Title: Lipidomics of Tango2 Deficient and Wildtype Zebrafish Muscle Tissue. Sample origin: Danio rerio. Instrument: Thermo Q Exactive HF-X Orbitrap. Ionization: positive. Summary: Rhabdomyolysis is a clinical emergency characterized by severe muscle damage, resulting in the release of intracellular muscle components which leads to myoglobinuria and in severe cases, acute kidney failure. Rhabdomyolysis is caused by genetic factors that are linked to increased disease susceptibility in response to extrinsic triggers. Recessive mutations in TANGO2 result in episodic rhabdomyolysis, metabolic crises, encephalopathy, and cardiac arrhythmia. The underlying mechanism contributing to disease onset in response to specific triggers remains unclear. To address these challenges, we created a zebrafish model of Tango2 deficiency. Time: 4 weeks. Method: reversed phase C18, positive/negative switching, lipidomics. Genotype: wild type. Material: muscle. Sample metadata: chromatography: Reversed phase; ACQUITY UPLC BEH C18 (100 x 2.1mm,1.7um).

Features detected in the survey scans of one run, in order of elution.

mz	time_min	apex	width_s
1480.1683	11.15	1.7e7	8
1539.1352	11.15	8.3e6	14
1575.1498	11.15	7.3e6	5
1469.1896	11.15	5.4e6	5
1578.1539	11.15	5.1e6	14
1583.2057	11.15	4.8e6	9
1353.3727	11.15	3.0e6	24
819.6091	11.15	2.8e6	10
1723.4680	11.15	2.5e6	15
1492.2090	11.17	5.5e7	5
800.5817	11.17	2.9e7	13
810.6397	11.17	2.8e7	13
1466.1926	11.17	2.8e7	6
1588.1300	11.17	2.5e7	5
1546.2214	11.17	2.0e7	8
1564.1307	11.17	2.0e7	6
816.5531	11.17	1.9e7	6
1540.1621	11.17	1.8e7	8
1518.2260	11.17	1.5e7	5
1532.2071	11.17	1.4e7	8
1527.1164	11.17	1.0e7	5
742.5729	11.17	1.0e7	8
1555.1487	11.17	8.9e6	10
1608.2342	11.17	8.3e6	5
696.6502	11.17	8.2e6	6
752.6142	11.17	8.0e6	5
1517.1782	11.17	7.6e6	5
808.6667	11.17	5.8e6	6
1514.1440	11.17	5.7e6	10
828.6424	11.17	5.6e6	17
613.5541	11.17	5.3e6	17
1595.1631	11.17	4.8e6	5
978.6967	11.17	3.5e6	5
1350.3746	11.17	2.6e6	19
768.5894	11.19	4.0e7	9
861.6849	11.19	2.3e7	8
407.3158	11.19	2.2e7	8
914.6648	11.19	1.4e7	8
487.2824	11.19	1.2e7	6
551.5037	11.19	9.2e6	8
1016.7107	11.19	8.1e6	8
333.2789	11.19	8.1e6	8
709.5143	11.19	6.3e6	5
1545.1625	11.19	3.5e6	9
1585.2287	11.19	3.5e6	5
1277.3581	11.19	2.9e6	22
1206.3343	11.19	2.7e6	15
660.5570	11.21	4.0e7	8
643.5301	11.21	3.5e7	8
359.2582	11.21	2.9e7	5
617.5144	11.21	2.4e7	9
634.5414	11.21	2.2e7	8
822.5978	11.21	1.8e7	14
327.2895	11.21	1.6e7	10
599.5031	11.21	1.6e7	9
672.5582	11.21	1.3e7	11
625.5200	11.21	1.2e7	9
628.5875	11.21	9.5e6	8
846.6394	11.21	7.8e6	8
669.5451	11.21	6.2e6	10
610.5774	11.21	5.9e6	5
429.3728	11.21	5.5e6	5
1502.1160	11.21	4.8e6	13
1425.3939	11.21	4.8e6	161
287.2370	11.21	4.1e6	5
613.5203	11.21	4.1e6	17
665.5123	11.23	2.0e7	8
811.6739	11.23	1.9e7	5
676.5532	11.23	1.7e7	6
361.2740	11.23	1.6e7	9
639.4973	11.23	1.2e7	8
966.6953	11.23	1.2e7	15
812.5798	11.23	1.0e7	6
627.4973	11.23	9.9e6	8
387.2895	11.23	9.1e6	8
671.5611	11.23	8.9e6	9
650.5357	11.23	8.7e6	6
523.4725	11.23	8.2e6	8
1548.1299	11.23	7.2e6	6
838.5601	11.23	7.1e6	27
681.4838	11.23	6.1e6	6
240.2323	11.23	5.0e6	18
680.6185	11.23	4.9e6	5
1558.1748	11.23	4.1e6	8
1058.2951	11.23	4.0e6	22
867.6601	11.23	3.3e6	20
758.5700	11.25	5.3e7	39
339.2895	11.25	5.0e7	15
826.6328	11.25	4.0e7	20
549.4884	11.25	4.0e7	8
611.5418	11.25	3.7e7	8
834.6394	11.25	3.3e7	6
641.5511	11.25	2.0e7	6
790.5763	11.25	2.0e7	8
392.2926	11.25	1.7e7	8
589.4811	11.25	1.5e7	6
617.5504	11.25	1.4e7	14
584.5254	11.25	1.2e7	6
554.5512	11.25	9.2e6	6
1504.1141	11.25	9.1e6	5
294.3158	11.25	8.5e6	8
536.5410	11.25	6.8e6	8
285.2426	11.25	6.5e6	5
1510.1192	11.25	6.4e6	10
804.5535	11.25	4.4e6	10
666.6023	11.25	4.2e6	19
1352.3751	11.25	3.6e6	29
830.5712	11.25	3.6e6	23
681.6502	11.25	2.9e6	20
683.6078	11.25	2.4e6	9
1502.4128	11.25	2.4e6	17
882.6592	11.28	5.5e7	8
916.6799	11.28	3.7e7	8
311.2582	11.28	3.0e7	8
850.6316	11.28	3.0e7	9
687.5554	11.28	2.6e7	5
766.5761	11.28	1.6e7	8
732.5911	11.28	1.2e7	8
792.6703	11.28	1.1e7	8
823.6723	11.28	1.0e7	8
1484.1066	11.28	8.5e6	5
1297.8376	11.28	7.4e6	6
984.8802	11.28	7.1e6	29
817.6798	11.28	6.7e6	6
701.6202	11.28	6.6e6	14
631.4702	11.28	5.4e6	8
833.5898	11.28	5.2e6	34
390.2771	11.28	4.8e6	13
657.5810	11.28	4.6e6	5
963.9072	11.28	3.2e6	24
268.2636	11.28	2.8e6	25
758.6072	11.30	5.6e7	8
728.5598	11.30	4.1e7	15
615.4967	11.30	2.6e7	8
852.6478	11.30	2.1e7	12
561.5248	11.30	1.5e7	6
887.7024	11.30	9.7e6	5
724.5271	11.30	7.5e6	6
940.6788	11.30	7.1e6	6
677.5103	11.30	6.8e6	5
795.6104	11.30	6.1e6	5
750.5457	11.30	5.0e6	14
1004.7100	11.30	4.9e6	5
685.6231	11.30	4.2e6	17
612.5933	11.30	3.3e6	5
805.5905	11.30	3.2e6	15
226.1356	11.30	2.9e6	29
800.5799	11.32	2.8e7	5
659.5616	11.32	2.0e7	6
809.6542	11.32	2.0e7	8
846.6000	11.32	1.5e7	6
780.5530	11.32	9.8e6	13
598.5777	11.32	8.6e6	6
942.6922	11.32	7.9e6	6
655.5299	11.32	7.2e6	12
705.5842	11.32	6.4e6	5
364.2612	11.32	5.7e6	11
766.6541	11.32	5.7e6	5
587.5386	11.32	5.3e6	13
384.3264	11.32	3.6e6	25
645.6287	11.32	3.0e6	10
610.5411	11.34	3.7e7	10
641.5119	11.34	2.5e7	6
714.5423	11.34	1.5e7	6
848.6545	11.34	1.4e7	6
843.6947	11.34	1.3e7	6
967.6987	11.34	9.4e6	14
639.5715	11.34	9.2e6	6
781.5947	11.34	6.5e6	6
631.5302	11.34	6.3e6	14
734.6062	11.36	5.6e7	8
820.5853	11.36	5.6e7	5
636.5572	11.36	4.3e7	8
313.2738	11.36	4.3e7	17
783.6397	11.36	2.8e7	6
679.5675	11.36	2.2e7	6
1560.2359	11.36	1.0e7	8
751.5232	11.36	8.3e6	13
755.5766	11.36	7.1e6	15
563.5387	11.36	6.5e6	6
1568.1856	11.36	6.4e6	17
1520.1688	11.36	6.1e6	12
1464.1342	11.36	3.6e6	6
1652.2568	11.36	3.5e6	5
1494.1617	11.36	3.2e6	9
1522.1967	11.38	2.8e7	8
1575.2093	11.38	2.0e7	9
1536.2009	11.38	1.4e7	9
1585.2054	11.38	1.0e7	6
656.5679	11.38	9.3e6	8
1490.1527	11.38	9.0e6	9
1589.2239	11.38	8.5e6	10
1534.2159	11.38	8.2e6	11
1586.2327	11.38	7.6e6	9
800.5540	11.38	7.6e6	11
768.6083	11.38	7.1e6	9
1608.1957	11.38	6.2e6	6
705.5582	11.38	3.5e6	6
1562.2113	11.40	1.9e7	10
1572.1909	11.40	1.8e7	8
1610.2472	11.40	1.3e7	6
1546.1831	11.40	1.3e7	9
1601.2309	11.40	9.2e6	6
1626.2418	11.40	8.7e6	8
1556.2258	11.40	8.2e6	6
524.3716	11.40	6.9e6	8
643.5662	11.40	4.8e6	5
504.3452	11.40	3.9e6	8
643.5294	11.43	2.2e7	6
1598.2115	11.43	1.9e7	8
1516.1691	11.43	1.4e7	6
218.8386	11.43	1.3e7	9
661.5597	11.43	1.0e7	8
1594.1808	11.43	5.4e6	13
1587.7134	11.43	5.2e6	8
226.1203	11.43	3.0e6	10
1573.2752	11.45	3.2e7	5
794.6221	11.45	2.3e7	15
804.5920	11.45	8.9e6	6
578.6601	11.45	6.1e6	5
1588.7165	11.45	5.0e6	6
793.5947	11.45	4.3e6	48
1276.3538	11.45	3.2e6	29
826.5722	11.47	3.1e7	11
1628.2632	11.47	2.7e7	8
625.5179	11.47	1.7e7	8
799.6406	11.47	1.7e7	24
774.6592	11.47	1.6e7	9
642.5464	11.47	1.3e7	6
1780.3253	11.47	1.3e7	5
902.6653	11.47	1.2e7	8
699.5947	11.47	1.1e7	6
1606.2668	11.47	1.1e7	9
1521.2399	11.47	9.5e6	4
968.7078	11.47	9.4e6	10
780.6368	11.47	8.5e6	10
817.6466	11.49	4.7e7	9
1599.2853	11.49	1.7e7	5
1601.2893	11.49	9.4e6	5
1566.1820	11.49	7.0e6	9
537.4883	11.49	5.8e6	30
665.5107	11.49	2.9e6	5
876.6487	11.51	4.8e7	6
781.6206	11.51	3.0e7	6
808.5847	11.51	2.1e7	10
833.6509	11.51	1.9e7	6
771.5526	11.51	1.2e7	5
836.5779	11.51	1.2e7	5
765.6460	11.51	1.1e7	12
741.6262	11.51	1.0e7	6
363.2894	11.51	7.3e6	8
690.5427	11.51	5.9e6	8
333.2788	11.51	5.4e6	8
1530.1502	11.51	4.2e6	12
668.5648	11.51	3.8e6	6
754.6199	11.53	4.8e7	6
264.2687	11.53	3.4e7	8
824.6522	11.53	2.6e7	8
588.5327	11.53	2.2e7	5
662.5723	11.53	1.9e7	6
774.6413	11.53	1.5e7	5
566.5506	11.53	1.4e7	6
592.5666	11.53	1.2e7	6
530.5300	11.53	1.2e7	6
574.5559	11.53	9.5e6	6
806.6502	11.53	7.4e6	8
667.5663	11.53	5.2e6	5
1052.7654	11.53	5.1e6	5
750.5908	11.53	4.2e6	17
600.5728	11.53	4.1e6	9
236.2374	11.53	3.8e6	5
1590.2402	11.53	2.9e6	18
378.2769	11.53	2.9e6	10
756.5878	11.53	2.5e6	8
642.6039	11.55	1.5e7	13
754.5756	11.55	1.5e7	9
1806.3360	11.55	1.2e7	6
624.5923	11.55	1.1e7	13
646.5487	11.55	9.3e6	6
703.5454	11.55	7.6e6	8
367.3210	11.55	7.1e6	13
681.5836	11.55	5.3e6	10
795.5735	11.55	4.9e6	18
643.5664	11.55	4.5e6	12
824.6110	11.55	4.2e6	6
631.5662	11.57	4.6e7	12
796.5852	11.57	3.1e7	9
1056.6836	11.57	2.2e7	7
1024.7345	11.57	2.2e7	7
653.5504	11.57	1.6e7	14
657.4856	11.57	1.4e7	8
655.5659	11.57	1.3e7	9
327.2895	11.57	1.2e7	16
261.2214	11.57	9.7e6	8
1560.1668	11.57	6.3e6	8
648.5564	11.57	6.0e6	8
218.8421	11.57	5.9e6	5
1820.3489	11.57	3.9e6	5
653.5124	11.57	3.3e6	5
939.8500	11.57	3.2e6	9
311.2581	11.57	3.2e6	10
627.5354	11.60	5.3e7	9
610.5409	11.60	4.3e7	8
848.6528	11.60	3.5e7	7
1764.2903	11.60	2.3e7	5
579.5351	11.60	2.2e7	7
720.5536	11.60	2.1e7	7
649.5158	11.60	1.3e7	5
569.5415	11.60	1.1e7	8
1518.1502	11.60	1.1e7	7
1794.3420	11.60	1.0e7	5
609.5243	11.60	9.6e6	5
626.5155	11.60	8.1e6	8
644.5637	11.60	7.5e6	8
1466.1213	11.60	6.8e6	5
345.3269	11.60	6.1e6	5
1542.1446	11.60	5.8e6	7
1544.1631	11.60	5.1e6	15
594.5673	11.60	4.4e6	6
1500.1466	11.60	3.8e6	5
768.5522	11.62	4.1e7	8
589.5191	11.62	3.0e7	12
563.5039	11.62	1.7e7	15
764.6415	11.62	1.5e7	7
624.5569	11.62	1.3e7	8
629.5120	11.62	1.1e7	14
325.2738	11.62	1.0e7	13
752.5808	11.62	9.2e6	7
639.5704	11.62	9.1e6	7
308.2949	11.62	8.9e6	8
1522.1876	11.62	7.7e6	5
1514.1129	11.62	7.1e6	5
1526.1492	11.62	5.8e6	7
784.5290	11.62	5.8e6	5
598.5414	11.62	5.2e6	10
603.4973	11.62	5.2e6	8
1534.1803	11.62	4.9e6	7
602.5869	11.62	4.3e6	7
1548.2046	11.62	4.0e6	10
771.5762	11.62	3.3e6	13
1647.4509	11.62	2.6e6	22
1556.1596	11.62	2.3e6	9
786.6429	11.64	3.0e7	7
870.6577	11.64	1.4e7	7
712.5864	11.64	7.4e6	7
1462.1219	11.64	7.3e6	8
769.5894	11.64	6.9e6	8
695.5601	11.64	5.0e6	5
719.5426	11.64	5.0e6	9
861.6218	11.64	4.8e6	5
714.5901	11.64	4.6e6	5
743.5784	11.64	2.9e6	10
854.6263	11.64	2.4e6	10
626.5874	11.66	4.4e7	5
716.5594	11.66	4.0e7	21
707.5021	11.66	2.6e7	7
651.5349	11.66	2.5e7	8
845.6520	11.66	1.9e7	7
675.5552	11.66	1.3e7	8
666.5770	11.66	1.2e7	5
311.2370	11.66	1.2e7	10
896.6745	11.66	1.0e7	7
783.5732	11.66	9.8e6	64
293.2264	11.66	6.8e6	9
644.5985	11.66	6.3e6	5
575.5396	11.66	6.0e6	12
794.6552	11.66	4.7e6	10
650.6063	11.66	4.6e6	5
393.2988	11.66	3.0e6	5
1133.3136	11.66	2.2e6	18
778.5382	11.66	2.2e6	14
738.6249	11.68	1.7e7	7
756.5544	11.68	1.3e7	63
759.5748	11.68	1.0e7	55
791.6622	11.68	9.9e6	5
639.5354	11.68	9.5e6	6
656.5661	11.68	8.9e6	12
576.5718	11.68	6.0e6	8
768.5916	11.68	4.8e6	14
699.5973	11.68	2.5e6	17
795.6361	11.70	3.7e7	7
387.2901	11.70	2.5e7	7
804.5919	11.70	2.2e7	6
863.7019	11.70	1.7e7	6
779.6627	11.70	1.5e7	8
849.6896	11.70	8.4e6	4
755.6450	11.70	7.3e6	7
756.6367	11.70	6.7e6	16
661.5169	11.70	5.3e6	8
481.1468	11.70	2.5e6	21
615.4980	11.70	2.3e6	17
1591.2480	11.70	2.2e6	5
768.6360	11.73	2.8e7	8
310.3106	11.73	2.7e7	8
361.2739	11.73	2.6e7	8
282.2793	11.73	2.4e7	10
808.6305	11.73	1.6e7	8
852.6464	11.73	1.5e7	7
819.6356	11.73	1.2e7	5
587.5486	11.73	8.7e6	9
